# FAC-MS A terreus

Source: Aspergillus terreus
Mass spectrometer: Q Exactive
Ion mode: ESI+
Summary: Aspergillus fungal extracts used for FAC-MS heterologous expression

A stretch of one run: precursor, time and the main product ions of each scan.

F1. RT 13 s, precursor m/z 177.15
Ion m/z	RelativeIntensity %
55.9353	3
59.0501	46
88.9692	3
95.0862	5
96.9616	2
107.0861	5
107.9510	5
113.9642	4
121.1016	8
128.9511	41
131.0859	2
135.9457	16
146.9616	4
149.0237	100
150.0269	6
158.9616	6
159.0809	2
159.9461	3

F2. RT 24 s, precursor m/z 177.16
Ion m/z	RelativeIntensity %
55.9353	2
59.0500	51
81.0706	2
93.0705	2
95.0862	4
101.0602	2
107.0860	4
107.9509	3
113.9641	2
121.1016	7
128.9511	27
131.0857	2
135.9456	10
146.9615	2
149.0236	100
150.0269	7
158.9615	4
159.0806	2

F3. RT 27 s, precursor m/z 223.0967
Ion m/z	RelativeIntensity %
59.0500	1
113.9641	8
137.9644	1
141.9589	10
149.0236	100
150.0268	4
159.9694	2
177.0549	14

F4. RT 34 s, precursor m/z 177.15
Ion m/z	RelativeIntensity %
55.9353	2
59.0500	49
81.0706	2
95.0861	4
101.0604	2
107.0860	4
107.9509	3
113.9641	3
121.1015	6
128.9510	24
131.0858	2
135.9456	10
146.9615	2
149.0235	100
150.0269	7
158.9615	3
159.0808	2
159.1170	2

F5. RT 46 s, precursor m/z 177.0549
Ion m/z	RelativeIntensity %
59.0500	51
81.0706	1
95.0861	3
101.0603	2
106.9925	2
107.0860	3
107.9510	3
113.9641	2
121.1015	5
128.9511	20
131.0858	2
135.9456	8
146.9614	2
149.0236	100
150.0269	6
158.0030	1
158.9616	3
159.0809	2

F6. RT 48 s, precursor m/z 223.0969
Ion m/z	RelativeIntensity %
113.9641	8
137.9644	1
141.9589	10
149.0236	100
150.0269	4
159.9694	2
177.0549	14

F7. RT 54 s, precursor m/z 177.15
Ion m/z	RelativeIntensity %
59.0501	51
81.0707	1
93.0705	1
95.0862	4
101.0604	2
107.0861	3
107.9510	2
113.9642	2
121.1016	5
128.9511	20
131.0858	2
135.1171	1
135.9456	7
146.9616	2
149.0236	100
150.0269	7
158.9616	3
159.0809	2

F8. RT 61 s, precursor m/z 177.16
Ion m/z	RelativeIntensity %
55.9353	1
59.0500	51
60.0534	1
95.0862	3
101.0603	2
107.0860	3
107.9509	2
113.9641	2
121.1016	5
128.9511	20
131.0858	2
135.9456	8
146.9615	2
149.0236	100
150.0269	7
158.9616	3
159.0808	2
159.1171	1

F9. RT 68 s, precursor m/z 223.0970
Ion m/z	RelativeIntensity %
113.9641	10
140.9618	1
141.9588	13
149.0235	100
150.0268	4
159.9693	3
177.0548	14

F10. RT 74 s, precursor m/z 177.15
Ion m/z	RelativeIntensity %
59.0500	50
81.0706	1
93.0705	1
95.0861	3
96.9615	1
101.0603	2
107.0860	3
107.9509	2
113.9641	2
121.1016	5
128.9511	17
131.0858	2
135.9456	6
146.9615	2
149.0236	100
150.0269	7
158.9616	3
159.0808	2

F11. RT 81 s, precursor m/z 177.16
Ion m/z	RelativeIntensity %
59.0500	53
81.0706	1
95.0861	3
101.0602	2
107.0860	3
107.9509	2
113.9641	2
121.1015	5
128.9510	17
131.0858	2
135.9455	6
146.9615	2
149.0235	100
150.0268	7
158.9616	2
159.0808	2
159.1169	1
177.1640	11

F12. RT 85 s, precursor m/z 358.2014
Ion m/z	RelativeIntensity %
57.0707	3
71.0864	3
87.0448	31
91.0549	100
92.0581	6
115.0395	39
149.0236	76
150.0273	6
187.1905	2
194.9742	3
213.1855	6
233.8308	2
249.1847	2
250.1886	3
251.0362	3
301.1857	2
320.1781	2
325.1890	2

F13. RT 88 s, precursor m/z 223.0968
Ion m/z	RelativeIntensity %
113.9642	9
131.9746	1
141.9589	12
149.0236	100
150.0269	4
159.9694	3
177.0549	14

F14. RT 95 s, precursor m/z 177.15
Ion m/z	RelativeIntensity %
59.0500	53
93.0705	1
95.0862	4
101.0603	1
107.0861	3
107.9510	2
113.9642	2
121.1016	5
128.9511	17
131.0858	2
135.1170	1
135.9456	6
146.9615	1
149.0236	100
150.0269	7
158.9616	2
159.0809	2
159.1171	1

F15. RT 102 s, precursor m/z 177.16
Ion m/z	RelativeIntensity %
59.0500	51
60.0534	1
95.0861	3
101.0603	2
107.0860	3
107.9509	2
113.9641	2
121.1015	6
128.9510	14
131.0858	2
135.9455	6
146.9614	1
149.0235	100
150.0268	7
158.9615	2
159.0807	2
159.1170	1
177.1639	9

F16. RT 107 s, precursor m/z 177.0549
Ion m/z	RelativeIntensity %
59.0500	49
93.0705	1
95.0861	3
101.0603	1
106.9924	2
107.0860	3
107.9509	2
113.9641	2
121.1015	5
128.9510	14
131.0858	2
135.9456	6
146.9614	1
149.0235	100
150.0268	5
158.9616	2
159.0808	2
159.1171	1

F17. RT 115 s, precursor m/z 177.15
Ion m/z	RelativeIntensity %
59.0500	56
81.0706	1
95.0861	3
101.0603	2
107.0860	2
107.9509	2
113.9641	2
121.1015	5
128.9510	14
131.0857	2
135.9455	6
141.9587	1
146.9613	1
149.0235	100
150.0268	7
158.9615	2
159.0807	2
159.1170	1

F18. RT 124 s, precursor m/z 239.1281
Ion m/z	RelativeIntensity %
57.0708	2
59.0500	31
81.0707	3
89.0603	4
91.0549	14
95.0862	4
105.0340	98
106.0374	3
109.1016	3
113.9641	3
119.0859	4
123.0445	3
123.0808	4
149.0600	4
163.0756	100
164.0789	5
195.1229	2
221.1175	3

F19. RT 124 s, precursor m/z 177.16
Ion m/z	RelativeIntensity %
59.0500	52
60.0533	1
81.0706	1
95.0861	3
101.0602	1
107.0859	3
107.9508	2
113.9641	2
121.1015	4
128.9510	12
131.0858	2
135.9455	5
149.0235	100
150.0268	7
158.9615	2
159.0808	2
159.1170	2
177.1639	10

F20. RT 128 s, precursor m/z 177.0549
Ion m/z	RelativeIntensity %
59.0500	55
95.0862	3
101.0602	2
106.9925	2
107.0861	2
107.9509	2
113.9642	2
121.1016	5
128.9511	13
131.0858	2
135.1170	1
135.9456	5
149.0236	100
150.0268	6
158.9616	2
159.0809	2
159.1171	2
177.0549	1

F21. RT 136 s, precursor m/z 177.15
Ion m/z	RelativeIntensity %
59.0500	68
60.0534	2
81.0705	1
93.0704	1
95.0861	3
101.0602	2
107.0860	3
107.9509	2
113.9641	2
121.1015	4
128.9510	13
131.0858	2
135.9455	5
149.0235	100
150.0268	7
158.9615	2
159.0808	2
159.1173	1

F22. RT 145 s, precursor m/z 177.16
Ion m/z	RelativeIntensity %
59.0500	79
60.0534	2
81.0706	1
93.0705	1
95.0862	3
101.0603	2
107.0860	3
107.9510	2
113.9641	2
121.1016	5
128.9511	12
131.0858	2
135.9456	4
149.0236	100
150.0269	8
158.9615	2
159.0809	2
159.1171	1

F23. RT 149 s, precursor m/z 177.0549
Ion m/z	RelativeIntensity %
59.0501	77
81.0706	2
95.0862	3
101.0604	2
106.9925	2
107.0861	3
107.9510	2
113.9642	1
121.1016	5
128.9511	13
131.0859	2
135.9457	5
149.0236	100
150.0269	5
158.9616	2
159.0811	2
159.1172	1
177.0551	2

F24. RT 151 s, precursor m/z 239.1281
Ion m/z	RelativeIntensity %
59.0500	31
81.0706	3
89.0604	4
91.0549	16
95.0862	3
105.0340	98
106.0373	4
109.1016	3
119.0860	3
121.1014	2
123.0442	3
123.0806	3
133.0860	2
149.0599	4
163.0755	100
164.0789	5
183.1018	3
221.1171	3

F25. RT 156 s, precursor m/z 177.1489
Ion m/z	RelativeIntensity %
59.0500	100
60.0534	2
81.0706	2
93.0705	1
95.0861	4
101.0603	2
107.0221	2
107.0860	3
107.9509	2
121.1015	5
128.9510	13
131.0858	2
135.9455	4
149.0235	98
150.0269	7
158.9616	2
159.0810	2
159.1172	1

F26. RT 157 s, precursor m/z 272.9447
Ion m/z	RelativeIntensity %
62.9826	2
84.0816	5
90.9773	100
109.1017	3
116.0710	4
118.9720	7
128.9510	3
158.9618	2
164.9208	2
185.1287	13
192.1387	5
199.1333	4
204.0508	3
204.9284	4
204.9575	6
221.9312	5
249.9260	4
255.1747	2

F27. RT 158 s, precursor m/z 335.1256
Ion m/z	RelativeIntensity %
59.0612	5
62.9826	7
66.9210	1
90.9773	21
91.0549	5
95.0863	1
107.0506	1
118.9720	1
129.9878	2
132.0035	13
133.9827	2
149.0234	17
156.9490	2
158.9643	7
220.1062	2
266.9814	1
330.2702	1
335.1252	100

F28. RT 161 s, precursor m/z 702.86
Ion m/z	RelativeIntensity %
90.9773	37
158.9643	51
226.9517	100
227.9550	2
362.9261	2

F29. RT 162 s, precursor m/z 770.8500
Ion m/z	RelativeIntensity %
90.9773	31
158.9643	42
226.9518	100
227.9551	2
362.9262	3

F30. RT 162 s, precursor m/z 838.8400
Ion m/z	RelativeIntensity %
90.9773	20
158.9643	36
226.9518	100
227.9551	2
294.9395	1
362.9264	6
430.9146	1

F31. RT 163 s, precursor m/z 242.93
Ion m/z	RelativeIntensity %
62.9825	29
81.0705	4
90.9772	19
95.0861	7
105.9880	7
106.9510	100
107.9671	12
123.1171	4
129.9878	13
132.0034	5
155.1180	4
175.0345	7
200.9732	35
201.9741	11
202.9703	4
218.9838	64
219.9847	26
220.9816	5

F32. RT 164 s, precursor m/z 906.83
Ion m/z	RelativeIntensity %
90.9773	18
158.9642	31
226.9516	100
227.9548	2
294.9391	2
362.9262	10
430.9144	4

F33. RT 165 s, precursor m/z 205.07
Ion m/z	RelativeIntensity %
57.0708	1
58.0661	1
72.0816	1
87.0448	1
90.9773	17
130.0865	1
149.0236	17
150.0270	1
155.1181	1
161.1328	1
163.9403	1
187.1443	4
188.1479	1
205.0686	100

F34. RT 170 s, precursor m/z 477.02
Ion m/z	RelativeIntensity %
90.9773	100
118.9719	1
158.9642	57
159.9677	1
204.9572	5
205.0685	5
206.0459	7
226.9517	42
227.0503	53
228.0538	2
272.9445	5
295.0247	4
295.0382	6
317.0063	2
335.0176	3

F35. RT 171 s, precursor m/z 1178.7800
Ion m/z	RelativeIntensity %
90.9773	14
158.9643	29
205.0685	9
226.9517	100
242.9260	6
294.9394	4
362.9260	35
430.9148	33
446.8880	4
498.9023	10
566.8888	11
634.8770	9
650.8505	4
702.8635	11
718.8370	4
770.8500	8
838.8362	10
906.8278	5

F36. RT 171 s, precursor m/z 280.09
Ion m/z	RelativeIntensity %
57.0708	7
86.0971	7
104.1075	33
105.1109	1
144.9277	2
149.0236	100
150.0269	15
162.1126	1
221.0188	71
222.0224	3
239.1620	4
280.0923	13

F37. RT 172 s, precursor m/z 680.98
Ion m/z	RelativeIntensity %
90.9772	64
158.9642	63
204.9572	2
205.0685	9
206.0459	13
226.9515	100
227.0503	9
227.9548	2
242.9256	1
272.9444	5
295.0228	1
295.0393	2
317.0052	1
335.0171	2
362.9265	1
363.0094	2
384.9937	3

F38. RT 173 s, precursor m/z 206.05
Ion m/z	RelativeIntensity %
86.0971	10
104.1074	4
126.0892	2
146.9725	21
149.0236	4
206.0461	100

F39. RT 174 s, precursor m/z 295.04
Ion m/z	RelativeIntensity %
90.9772	100
104.1075	1
104.9929	1
119.0083	2
143.0081	2
157.0497	3
158.9642	25
209.0398	1
226.9513	1
227.0503	57
228.0537	3

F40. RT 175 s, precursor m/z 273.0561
Ion m/z	RelativeIntensity %
90.9773	2
146.9724	1
156.0422	4
205.0685	100
206.0458	17
206.0715	4
213.0871	1
227.0503	17

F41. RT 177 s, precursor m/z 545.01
Ion m/z	RelativeIntensity %
90.9773	94
140.0683	1
146.9723	1
158.9643	53
206.0461	100
226.9517	29
227.0504	44
228.0537	1
274.0335	2
295.0250	5
295.0383	4
317.0062	1
335.0172	3
365.1058	1
453.0818	3

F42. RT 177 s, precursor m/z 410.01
Ion m/z	RelativeIntensity %
90.9773	29
146.9724	2
158.9643	10
206.0460	100
207.0496	4
227.0504	29
228.0538	3
295.0250	1

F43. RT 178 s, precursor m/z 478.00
Ion m/z	RelativeIntensity %
86.0971	1
90.9773	35
146.9724	3
158.9643	22
205.0686	3
206.0460	100
207.0497	3
226.9517	16
227.0504	30
228.0538	3
295.0229	1
295.0394	2
431.0999	1

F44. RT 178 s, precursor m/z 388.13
Ion m/z	RelativeIntensity %
86.0971	2
146.9724	5
205.0686	80
206.0460	100
206.0713	11
207.0496	3
207.0725	1

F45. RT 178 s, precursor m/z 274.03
Ion m/z	RelativeIntensity %
86.0971	2
90.9773	1
140.0684	4
144.1021	2
146.9724	8
152.0708	1
156.0423	7
185.1288	1
205.0686	93
206.0460	100
206.0715	13
207.0497	3
227.0505	15
228.0539	2

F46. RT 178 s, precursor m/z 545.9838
Ion m/z	RelativeIntensity %
90.9773	21
140.0685	1
146.9725	1
158.9643	12
206.0460	100
207.0498	3
226.9517	6
227.0505	13
228.0541	1
274.0335	2
295.0231	1
365.1054	7

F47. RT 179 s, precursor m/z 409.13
Ion m/z	RelativeIntensity %
90.9774	40
104.9929	2
140.0685	1
143.0083	1
146.9726	2
158.9644	14
205.0688	1
206.0462	100
226.9520	1
227.0506	52
228.0540	2
295.0250	2

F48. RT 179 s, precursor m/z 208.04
Ion m/z	RelativeIntensity %
74.0972	4
86.0972	12
87.1005	6
104.1076	6
126.0893	2
140.0684	100
141.0717	2
146.9725	8
147.9763	5
148.9684	18
148.9769	3
166.0842	19
167.0875	2
208.0419	76

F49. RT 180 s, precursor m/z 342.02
Ion m/z	RelativeIntensity %
86.0971	3
116.0710	2
130.0865	1
140.0684	1
146.9724	7
166.0840	2
199.1444	2
201.1600	3
205.0686	50
206.0460	100
206.0715	6
207.0499	2
227.0505	12
228.0540	1
295.0253	2
301.1413	3

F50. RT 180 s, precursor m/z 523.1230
Ion m/z	RelativeIntensity %
86.0971	1
90.9774	1
146.9725	1
205.0686	100
206.0461	63
206.0718	4
227.0505	29
295.0379	2

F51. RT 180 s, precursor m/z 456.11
Ion m/z	RelativeIntensity %
146.9725	2
205.0687	30
206.0460	100
206.0715	4
207.0497	2
227.0505	10
228.0539	1
389.1028	2

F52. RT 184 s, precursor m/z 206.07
Ion m/z	RelativeIntensity %
67.0163	3
85.0291	4
86.0325	4
86.0972	59
126.0893	9
146.9725	100
149.0237	3
206.0721	25

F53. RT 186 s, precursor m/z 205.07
Ion m/z	RelativeIntensity %
60.0817	6
85.0291	36
86.0325	2
86.0971	9
126.0893	1
141.0523	1
144.1022	1
145.0496	5
146.9724	16
149.0234	2
205.0685	100

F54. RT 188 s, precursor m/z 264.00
Ion m/z	RelativeIntensity %
80.9486	20
82.9456	4
86.0971	2
104.1076	1
118.0867	6
119.0900	1
144.1022	3
145.1054	2
146.1059	2
146.1178	3
146.9725	6
184.0641	1
205.0686	17
206.0461	100
207.0498	2

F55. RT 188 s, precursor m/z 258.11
Ion m/z	RelativeIntensity %
60.0816	2
86.0971	4
104.1075	100
105.1108	3
118.0866	1
125.0001	7
140.0683	39
141.0716	4
144.1021	3
184.0640	8
184.0735	7
258.1103	13

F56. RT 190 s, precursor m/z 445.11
Ion m/z	RelativeIntensity %
80.9486	33
82.9456	2
104.1076	1
118.0867	2
144.1021	1
146.9724	1
184.0643	1
205.0686	44
206.0460	100
207.0498	1
208.0418	1
222.0201	2
264.0046	3

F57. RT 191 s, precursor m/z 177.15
Ion m/z	RelativeIntensity %
59.0500	100
60.0533	2
61.0405	2
95.0861	2
107.0860	2
116.1074	2
117.0550	1
118.0867	10
121.1015	3
128.9511	2
131.0857	1
149.0235	65
150.0268	4
159.0808	1

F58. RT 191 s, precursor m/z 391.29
Ion m/z	RelativeIntensity %
57.0708	3
71.0863	5
86.0971	2
146.9725	4
148.9684	3
149.0235	100
150.0268	4
167.0341	3
184.0641	2
206.0461	81
207.0498	13
208.0418	63
208.0505	12
209.0453	6

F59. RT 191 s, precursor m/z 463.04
Ion m/z	RelativeIntensity %
69.0343	1
86.0971	1
98.9194	3
104.1075	21
105.1108	3
147.0652	1
162.9464	1
184.0641	4
205.0686	1
206.0460	33
207.0494	1
208.0417	1
221.0189	14
222.0199	100
223.0238	4
224.0172	2
280.0924	13
389.1026	2

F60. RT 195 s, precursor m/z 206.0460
Ion m/z	RelativeIntensity %
60.0817	1
85.0291	6
86.0325	4
86.0971	13
126.0894	2
146.0531	1
146.9725	22
149.0236	4
206.0461	100

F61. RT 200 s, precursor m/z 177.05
Ion m/z	RelativeIntensity %
59.0500	100
60.0534	1
95.0862	2
101.0603	1
107.0861	2
116.0711	1
118.0867	10
121.1016	3
128.9511	2
131.0858	1
149.0236	66
150.0269	4
159.0810	1

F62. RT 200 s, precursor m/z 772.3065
Ion m/z	RelativeIntensity %
86.0608	9
206.0461	54
222.0198	11
325.1454	12
341.1402	54
369.1350	100
370.1363	9
389.1026	9
398.1259	16
398.1613	12
426.1575	59
428.1375	17
456.1682	12
485.1940	13
513.1895	24
572.2255	10
582.2102	17
600.2202	32

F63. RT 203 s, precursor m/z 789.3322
Ion m/z	RelativeIntensity %
206.0459	20
325.1446	7
341.1399	33
369.1349	100
370.1369	6
398.1250	10
398.1620	5
426.1570	53
428.1369	11
428.1724	6
438.1575	9
456.1685	11
485.1941	10
513.1890	33
564.1996	12
572.2249	8
582.2095	18
600.2201	46

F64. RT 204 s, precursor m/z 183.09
Ion m/z	RelativeIntensity %
61.0293	2
69.0343	19
71.0499	1
83.0498	5
85.0291	4
86.0971	3
87.0447	2
98.9848	1
99.0446	3
101.0603	1
104.1075	100
111.0445	3
113.9640	1
129.0548	3
147.0652	2
152.0708	4

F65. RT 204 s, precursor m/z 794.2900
Ion m/z	RelativeIntensity %
206.0461	46
299.1182	26
327.1134	12
354.1238	20
379.1554	29
380.1393	100
381.1434	20
397.1668	41
439.1674	29
457.1767	36
458.1805	19
491.2096	60
509.2195	33
604.2566	12
605.2607	12
618.2708	48
681.3058	20
794.2882	39

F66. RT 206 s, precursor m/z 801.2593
Ion m/z	RelativeIntensity %
70.0660	18
104.1075	11
199.0171	6
201.0321	7
206.0459	24
240.0431	7
278.0589	10
323.0419	8
370.0566	11
370.0935	70
398.0890	100
427.1154	11
455.1111	61
457.0904	12
485.1214	6
542.1440	22
599.1631	6
629.1729	10

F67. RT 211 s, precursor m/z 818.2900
Ion m/z	RelativeIntensity %
70.0659	9
206.0461	10
281.1501	5
303.1326	4
369.1354	17
370.0573	5
370.0933	33
398.0887	100
426.1571	9
455.1104	39
457.0904	12
485.1202	4
524.1328	5
542.1410	18
581.1532	5
600.2214	4
611.1656	9
629.1758	16

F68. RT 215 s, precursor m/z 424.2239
Ion m/z	RelativeIntensity %
118.0867	1
124.0397	23
190.0865	18
204.1023	2
206.0462	2
208.0608	3
213.1147	1
229.1100	1
244.1336	100
245.1373	10
246.0977	1
258.1491	1
301.1915	3
302.1951	2
367.1653	34
368.1689	5

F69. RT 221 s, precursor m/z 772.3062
Ion m/z	RelativeIntensity %
86.0607	13
325.1454	9
341.1396	47
369.1349	100
370.1376	8
398.1253	14
398.1624	8
426.1572	58
427.1610	7
428.1373	15
428.1689	9
438.1576	7
456.1674	10
485.1951	11
495.1818	10
513.1891	24
582.2111	16
600.2209	37

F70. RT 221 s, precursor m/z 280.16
Ion m/z	RelativeIntensity %
57.0708	9
60.0817	7
107.0497	2
128.0709	4
134.0603	5
134.0966	2
149.0236	100
150.0269	19
176.0709	4
235.1444	69
248.1395	4

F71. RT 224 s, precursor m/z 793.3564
Ion m/z	RelativeIntensity %
299.1192	24
327.1129	32
354.1244	12
379.1561	28
380.1402	91
397.1663	47
439.1659	60
457.1772	58
475.1794	23
491.2092	100
492.1897	15
509.2203	44
604.2561	20
618.2729	51
645.2820	23
646.2693	26
681.3075	11
793.3596	30

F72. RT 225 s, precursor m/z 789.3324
Ion m/z	RelativeIntensity %
325.1455	7
341.1399	31
369.1350	100
398.1266	7
398.1613	7
426.1572	52
428.1373	10
428.1726	6
438.1583	9
456.1680	16
485.1942	10
495.1790	9
513.1893	34
564.1989	8
572.2252	8
582.2103	18
600.2207	46
601.2220	7

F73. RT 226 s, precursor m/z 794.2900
Ion m/z	RelativeIntensity %
299.1183	10
327.1121	21
379.1553	27
380.1400	100
381.1425	26
393.1597	12
397.1672	34
439.1667	30
457.1769	26
491.2095	53
509.2188	41
510.2221	9
604.2538	12
618.2709	43
619.2761	12
645.2823	22
646.2673	11
794.2868	46

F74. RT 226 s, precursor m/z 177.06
Ion m/z	RelativeIntensity %
59.0500	100
60.0533	1
81.0706	1
95.0860	2
100.0398	1
101.0602	1
101.0966	1
107.0860	2
121.1015	3
128.9509	1
149.0234	57
150.0268	3
159.0804	1
